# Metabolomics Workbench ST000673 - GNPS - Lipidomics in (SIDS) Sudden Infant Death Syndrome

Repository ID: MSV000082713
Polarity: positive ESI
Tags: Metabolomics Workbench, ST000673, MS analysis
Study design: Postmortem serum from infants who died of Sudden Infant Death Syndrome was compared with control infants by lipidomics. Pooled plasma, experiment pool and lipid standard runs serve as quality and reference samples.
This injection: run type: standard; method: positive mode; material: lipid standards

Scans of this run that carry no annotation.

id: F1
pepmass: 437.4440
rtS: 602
Mass, int
88.113, 100.0
149.020, 12.6
256.965, 16.6
295.190, 11.4
350.345, 29.1
396.298, 17.7
402.338, 26.7
420.322, 46.3
420.337, 19.7
437.451, 51.8

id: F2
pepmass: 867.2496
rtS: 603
Mass, int
562.787, 9.5
563.798, 18.5
564.803, 15.9
565.803, 3.0
610.875, 11.9
611.882, 11.7
612.869, 2.7
612.893, 3.7
805.597, 1.9
867.251, 100.0

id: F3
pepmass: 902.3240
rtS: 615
Mass, int
596.858, 4.3
597.865, 57.4
598.869, 4.5
612.886, 2.1
613.893, 31.6
614.896, 2.1
902.325, 100.0

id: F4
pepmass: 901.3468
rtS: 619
Mass, int
595.852, 6.2
596.856, 100.0
597.863, 53.6
598.867, 3.6
611.879, 3.3
612.885, 50.5
613.892, 25.2
614.894, 1.7

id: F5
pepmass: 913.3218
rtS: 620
Mass, int
607.854, 2.0
608.860, 26.0
609.867, 24.8
610.873, 15.9
611.879, 11.2
612.885, 11.7
613.892, 5.0
614.892, 0.5
913.321, 100.0

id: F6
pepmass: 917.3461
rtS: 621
Mass, int
611.880, 13.3
612.884, 76.3
613.891, 56.7
614.897, 8.7
914.407, 1.3
917.344, 100.0

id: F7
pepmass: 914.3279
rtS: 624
Mass, int
608.858, 6.9
609.864, 55.5
610.871, 59.5
611.877, 49.4
612.883, 32.1
613.890, 14.1
614.894, 1.9
911.398, 1.0
914.322, 100.0

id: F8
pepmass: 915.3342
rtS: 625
Mass, int
609.867, 10.0
610.870, 71.1
611.877, 72.1
612.883, 54.9
613.890, 25.2
614.894, 4.0
912.401, 1.1
915.329, 100.0

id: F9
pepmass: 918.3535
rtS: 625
Mass, int
611.885, 3.3
612.883, 32.7
613.888, 100.0
614.896, 32.8
615.895, 3.5
915.413, 2.0
918.347, 100.0

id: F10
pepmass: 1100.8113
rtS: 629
Mass, int
281.052, 3.8
341.016, 3.6
355.070, 13.4
371.101, 13.5
372.103, 2.9
429.088, 7.6
445.119, 6.8
446.122, 2.7
1047.725, 2.9
1100.813, 100.0

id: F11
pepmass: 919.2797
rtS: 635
Mass, int
612.887, 3.1
613.891, 47.7
614.895, 100.0
615.900, 5.7
919.271, 17.3

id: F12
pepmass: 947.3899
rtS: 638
Mass, int
610.873, 7.4
611.880, 8.9
612.887, 5.8
613.893, 2.1
641.923, 1.5
642.930, 18.7
643.936, 18.8
644.939, 11.8
645.948, 3.8
947.391, 100.0
